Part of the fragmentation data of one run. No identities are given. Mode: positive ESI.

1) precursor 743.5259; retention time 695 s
MZ	INTENSITY
115.0749	22
117.0913	34
175.1304	30
215.1473	19
233.1751	39
309.2782	100
389.2493	24
505.3363	20
563.3754	19
737.4982	23

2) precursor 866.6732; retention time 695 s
MZ	INTENSITY
107.0823	12
255.2267	15
283.2604	9
297.2769	14
581.4267	8
731.5900	8
863.6694	12
863.7303	9
864.6875	13
866.6718	100

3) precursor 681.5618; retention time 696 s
MZ	INTENSITY
227.1973	2
283.2620	5
284.2620	3
337.1033	16
338.1023	4
365.1349	48
366.1375	11
678.5464	4
679.5363	6
681.5607	100

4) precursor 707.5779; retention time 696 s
MZ	INTENSITY
227.2000	11
309.2781	10
310.2816	8
311.2927	13
365.1351	26
366.1377	5
395.2528	2
643.4667	2
705.5056	3
707.5775	100

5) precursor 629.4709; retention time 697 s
MZ	INTENSITY
283.2623	100
317.1711	50
318.1737	10
389.2529	18
409.2652	10
447.2896	19
505.3340	10
626.5046	25
627.5051	12
629.4649	14

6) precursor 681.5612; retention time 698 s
MZ	INTENSITY
227.2044	2
283.2589	2
284.2634	8
337.1028	15
338.1058	3
365.1345	44
366.1390	14
367.1426	2
679.5479	5
681.5617	100

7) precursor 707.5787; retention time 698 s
MZ	INTENSITY
227.2026	5
233.0728	3
309.2817	3
310.2827	9
311.2910	7
312.2988	5
365.1346	26
366.1389	9
705.5184	3
707.5781	100

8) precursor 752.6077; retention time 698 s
MZ	INTENSITY
184.8869	7
227.2021	15
269.2437	8
311.2872	12
312.2976	12
397.3840	8
445.2801	7
573.4858	9
749.5876	11
752.6064	100

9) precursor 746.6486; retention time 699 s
MZ	INTENSITY
309.2779	100
310.2845	18
311.2894	10
389.2527	8
438.2825	9
496.8322	9
554.3685	10
676.5867	11
737.4968	9
744.8417	35

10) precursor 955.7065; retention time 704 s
MZ	INTENSITY
87.0430	86
175.1314	100
186.1236	83
291.2141	80
331.2360	68
349.2692	50
360.2449	55
505.3289	52
737.4933	61
955.7107	95

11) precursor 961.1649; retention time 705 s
MZ	INTENSITY
157.1232	29
159.1372	20
173.1155	26
175.1322	32
621.4117	19
824.5307	21
958.1819	46
958.6891	54
959.1930	44
961.1716	100

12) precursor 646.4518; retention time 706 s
MZ	INTENSITY
117.0891	78
175.1314	56
233.1741	100
389.2492	46
438.2908	29
447.2932	91
505.3292	48
563.3847	28
621.4225	57
644.4511	42

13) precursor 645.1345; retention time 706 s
MZ	INTENSITY
117.0905	82
175.1295	57
186.1240	40
233.1750	68
447.2889	100
448.2943	47
505.3327	75
563.3735	53
621.4188	53
622.4218	42

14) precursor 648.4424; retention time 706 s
MZ	INTENSITY
175.1326	11
331.2084	11
337.1040	100
338.1088	23
447.2943	16
505.3335	17
563.3717	15
621.4211	12
645.4743	11
648.4334	38

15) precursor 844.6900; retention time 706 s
MZ	INTENSITY
262.2479	9
280.2674	12
433.3406	100
434.3479	29
451.3525	28
646.6041	9
664.6319	22
665.6285	14
682.6292	22
841.6384	10

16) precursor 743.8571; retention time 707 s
MZ	INTENSITY
117.0905	80
175.1331	100
233.1732	91
438.2876	53
447.2882	67
505.3339	70
563.3803	71
621.4182	72
679.4567	60
737.5028	88

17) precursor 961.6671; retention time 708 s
MZ	INTENSITY
117.0911	34
157.1202	47
175.1332	39
389.2480	29
737.5059	35
958.1853	72
958.6879	100
959.1862	54
959.6966	49
961.6620	85

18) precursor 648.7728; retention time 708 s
MZ	INTENSITY
175.1326	7
313.1984	7
337.1032	100
338.1035	17
351.2268	8
387.2375	7
447.2897	11
563.3845	7
621.4158	11
648.7738	19

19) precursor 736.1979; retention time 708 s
MZ	INTENSITY
117.0918	23
175.1333	23
184.0718	100
233.1722	31
283.2652	16
291.2149	14
331.2134	13
732.5385	13
733.5663	12
734.5719	38

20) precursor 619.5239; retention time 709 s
MZ	INTENSITY
147.1111	4
209.1151	6
227.1998	14
310.2775	5
311.2914	6
360.2593	4
617.4219	5
617.4659	5
617.8743	5
619.5219	100

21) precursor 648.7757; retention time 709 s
MZ	INTENSITY
117.0888	17
175.1315	15
233.1735	17
337.1031	100
338.1106	29
389.2531	23
447.2912	19
505.3318	19
621.4100	15
648.7745	34

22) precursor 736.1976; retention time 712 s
MZ	INTENSITY
117.0910	31
157.1204	19
175.1342	43
184.0717	100
233.1725	35
283.2599	17
291.2137	22
447.2990	20
733.5588	19
734.5715	36

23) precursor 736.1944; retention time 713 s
MZ	INTENSITY
117.0913	44
175.1331	76
184.0722	100
233.1735	63
283.2605	31
291.2144	31
447.2920	22
621.4130	20
733.5966	24
734.5748	50

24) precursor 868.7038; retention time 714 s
MZ	INTENSITY
149.0946	15
191.1005	14
255.2309	100
256.2354	20
297.2702	15
865.6385	18
865.6813	23
865.7147	25
866.6713	66
868.6910	44

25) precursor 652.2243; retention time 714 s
MZ	INTENSITY
263.1364	3
337.1028	100
338.1065	21
634.6000	2
636.5753	3
648.4419	9
648.7687	9
649.1056	13
649.4330	6
649.4938	5

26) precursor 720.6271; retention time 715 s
MZ	INTENSITY
175.1351	8
227.1988	7
265.2490	8
283.2616	100
284.2659	13
307.2628	16
309.2759	13
325.2710	9
705.5020	9
717.5396	8

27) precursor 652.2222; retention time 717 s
MZ	INTENSITY
337.1028	100
338.1068	22
339.1115	4
356.3522	2
648.4385	12
648.7678	18
649.1086	9
649.4450	10
649.5390	3
650.5396	2

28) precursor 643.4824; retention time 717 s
MZ	INTENSITY
117.0896	64
175.1320	100
233.1760	92
329.2437	71
389.2492	90
447.2924	88
505.3298	86
563.3742	73
621.4211	74
641.5436	85

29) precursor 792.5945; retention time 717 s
MZ	INTENSITY
123.1124	3
164.9949	3
184.0698	3
207.1503	3
249.1525	3
309.2784	6
311.2946	4
789.5536	3
790.5683	5
792.5916	100

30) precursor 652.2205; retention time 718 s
MZ	INTENSITY
278.2452	4
337.1024	100
338.1059	17
648.4351	10
648.7783	17
649.1080	10
649.4514	4
649.5278	5
649.5692	4
649.7739	3

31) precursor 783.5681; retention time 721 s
MZ	INTENSITY
146.9812	28
184.0731	14
255.2307	100
256.2314	24
389.2551	11
525.3538	12
599.4998	12
723.4940	17
781.6550	18
783.5637	12

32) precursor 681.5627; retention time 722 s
MZ	INTENSITY
151.1152	5
284.2635	4
337.1041	51
338.1075	12
365.1346	100
366.1370	22
367.1401	4
678.5289	5
679.5451	23
681.5639	67

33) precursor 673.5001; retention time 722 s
MZ	INTENSITY
245.2232	12
283.2615	100
284.2680	10
345.2393	15
362.2406	11
648.1101	16
648.4337	23
671.5163	14
671.5643	15
673.5082	49

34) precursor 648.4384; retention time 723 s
MZ	INTENSITY
186.1232	17
233.1747	16
337.1021	100
380.2457	19
389.2513	23
409.2651	18
447.2920	16
505.3310	27
621.4186	24
648.4379	71

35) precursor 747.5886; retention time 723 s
MZ	INTENSITY
117.0901	9
309.2785	16
409.2646	10
438.7850	9
738.5040	12
744.8416	49
745.1736	100
745.5106	62
745.8472	42
747.5928	14

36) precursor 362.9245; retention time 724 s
MZ	INTENSITY
90.9809	10
105.0324	84
106.0371	11
148.0752	7
158.9687	17
163.0760	100
164.0770	14
243.0925	37
275.0222	7
305.1972	7

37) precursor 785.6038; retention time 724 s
MZ	INTENSITY
86.0951	15
184.0728	44
255.2331	25
467.3153	13
599.5073	16
723.4821	14
782.5775	16
783.5654	19
783.6169	38
785.6060	100

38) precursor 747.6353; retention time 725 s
MZ	INTENSITY
309.2778	27
310.2816	10
380.2438	6
496.8253	8
613.4040	6
737.5012	10
744.8414	56
745.1764	100
745.5068	92
745.8434	29

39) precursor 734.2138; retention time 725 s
MZ	INTENSITY
133.0876	9
175.1285	7
184.0715	100
255.2298	50
283.2579	8
298.2788	6
505.3236	7
506.3383	8
621.4168	6
731.5281	7

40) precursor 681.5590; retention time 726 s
MZ	INTENSITY
197.1227	3
243.0988	5
262.2507	4
280.2689	6
337.1017	37
338.1068	7
365.1338	100
366.1402	22
367.1380	6
679.5446	19

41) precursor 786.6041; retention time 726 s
MZ	INTENSITY
146.9779	23
184.0736	100
599.4976	33
783.5358	37
783.6004	33
783.6405	32
784.2029	37
784.5337	33
784.6057	38
786.6141	72

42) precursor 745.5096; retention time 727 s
MZ	INTENSITY
117.0902	53
186.1216	81
233.1749	61
438.2848	55
447.2922	52
467.3080	53
505.3326	61
563.3724	59
737.5021	58
745.5131	100

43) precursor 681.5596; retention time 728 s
MZ	INTENSITY
262.2495	6
283.2639	8
337.1038	39
338.1083	10
343.2275	5
365.1363	100
366.1365	20
679.5392	12
679.5752	8
681.5605	36

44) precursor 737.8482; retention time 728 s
MZ	INTENSITY
117.0914	34
157.1216	41
175.1324	77
184.0718	60
233.1737	100
255.2302	28
291.2148	28
505.3317	38
563.3773	41
734.5707	33

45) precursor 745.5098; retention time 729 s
MZ	INTENSITY
186.1230	45
233.1724	44
389.2499	39
438.2859	43
447.2918	40
467.3042	35
505.3296	38
679.4597	41
737.4985	53
745.5075	100

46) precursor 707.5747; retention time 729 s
MZ	INTENSITY
199.1279	12
311.2892	32
312.3045	10
365.1348	93
366.1346	43
407.3134	9
704.6110	24
705.5545	17
705.6345	9
707.5766	100

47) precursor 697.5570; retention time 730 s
MZ	INTENSITY
231.2056	7
309.2750	14
359.2191	9
631.4443	13
667.4481	9
694.6028	11
694.8301	7
695.2187	7
695.5765	24
697.5544	100

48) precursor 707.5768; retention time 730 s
MZ	INTENSITY
209.1134	6
310.2763	8
311.2914	10
312.2939	22
365.1365	100
366.1321	25
690.6400	7
704.6268	6
705.5314	7
707.5770	92

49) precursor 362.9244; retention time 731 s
MZ	INTENSITY
90.9754	11
105.0333	100
106.0328	11
107.0418	13
158.9598	14
163.0208	13
163.0747	52
164.0715	14
165.0899	19
243.0998	21

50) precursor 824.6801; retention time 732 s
MZ	INTENSITY
255.2304	100
256.2296	14
257.2368	11
497.3325	12
737.4959	10
756.5473	28
821.6689	16
822.5643	34
822.9020	24
824.6739	23

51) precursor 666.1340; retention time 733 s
MZ	INTENSITY
117.0907	13
175.1306	8
233.1705	7
389.2501	8
445.2785	6
447.2947	10
525.3602	6
663.4372	6
663.5516	100
664.5529	52

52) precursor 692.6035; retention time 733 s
MZ	INTENSITY
255.2299	100
256.2367	17
267.1394	8
283.2614	23
297.2753	13
365.1502	7
689.5308	7
690.5060	15
690.5442	13
692.6042	9

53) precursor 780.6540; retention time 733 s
MZ	INTENSITY
146.9800	12
255.2323	100
256.2281	7
283.2612	16
297.2783	9
340.3204	7
599.5007	11
723.4841	10
737.5005	7
777.6063	10

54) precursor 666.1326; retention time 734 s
MZ	INTENSITY
117.0899	8
157.1212	6
175.1324	15
389.2518	7
447.2833	9
505.3452	5
563.3757	6
621.4197	6
663.5492	100
664.5513	60

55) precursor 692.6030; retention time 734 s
MZ	INTENSITY
111.1176	6
255.2284	100
256.2336	20
283.2598	13
309.2737	8
404.2458	6
627.4209	8
689.4890	8
689.5424	7
690.5103	8

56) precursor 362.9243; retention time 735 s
MZ	INTENSITY
90.9746	10
105.0334	35
106.0363	20
158.9611	43
163.0746	100
243.0974	17
244.1034	10
267.1630	10
269.2382	9
347.1833	9

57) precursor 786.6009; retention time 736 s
MZ	INTENSITY
146.9828	31
177.1079	28
184.0695	53
309.2843	39
612.9167	25
738.5129	26
783.5602	30
783.6375	40
784.6115	34
786.6046	100

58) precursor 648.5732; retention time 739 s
MZ	INTENSITY
255.2313	36
256.2335	8
283.2646	5
311.1932	5
337.1034	100
338.1006	12
351.9072	5
389.2517	4
563.3843	5
622.4464	4

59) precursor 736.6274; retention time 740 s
MZ	INTENSITY
117.0922	10
184.0727	100
185.0742	6
233.1742	9
255.2292	65
256.2352	6
283.2630	14
297.2734	11
679.4717	7
733.5996	8

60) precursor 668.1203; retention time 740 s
MZ	INTENSITY
117.0916	27
380.2436	27
447.2895	57
505.3300	28
525.3549	26
563.3795	34
664.5539	54
665.5654	100
666.5722	33
668.1211	71

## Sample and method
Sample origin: Homo sapiens
MS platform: maXis
Study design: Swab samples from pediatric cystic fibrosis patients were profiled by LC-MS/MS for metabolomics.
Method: maXis LC-MS/MS
Clinical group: pediatric cystic fibrosis
Study: Pediatric CF samples
Accession: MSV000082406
